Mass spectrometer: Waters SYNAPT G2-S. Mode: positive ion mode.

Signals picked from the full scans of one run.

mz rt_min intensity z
465.253 11.91 2.7e3 -
633.335 11.91 2.1e3 -
277.213 11.91 1.9e3 -
437.264 11.91 1.7e3 -
589.354 11.91 1.6e3 -
577.333 11.91 1.5e3 -
606.336 11.91 1.5e3 -
707.448 11.91 1.1e3 -
777.460 11.91 1.1e3 -
133.085 11.91 1.0e3 -
411.245 11.92 4.2e3 -
317.205 11.92 3.2e3 -
813.346 11.92 2.9e3 -
803.386 11.92 2.7e3 -
281.247 11.92 2.1e3 -
582.249 11.92 1.8e3 -
584.352 11.92 1.7e3 -
111.091 11.92 1.6e3 -
126.959 11.92 1.5e3 -
581.333 11.92 1.4e3 -
411.282 11.92 1.4e3 -
151.097 11.92 1.4e3 -
177.112 11.92 1.2e3 -
343.282 11.94 2.9e3 2
219.173 11.94 2.3e3 -
381.174 11.94 1.4e3 -
413.262 11.96 3.8e3 -
396.167 11.96 1.8e3 -
341.189 11.96 1.7e3 -
407.250 11.96 1.4e3 -
670.554 11.96 1.3e3 -
591.373 11.96 1.3e3 -
285.129 11.96 1.2e3 -
296.328 11.98 4.8e3 -
177.163 11.98 4.6e3 -
337.206 11.98 3.9e3 -
726.550 11.98 3.6e3 -
667.416 11.98 3.1e3 -
606.355 11.98 2.0e3 -
511.333 11.98 1.9e3 -
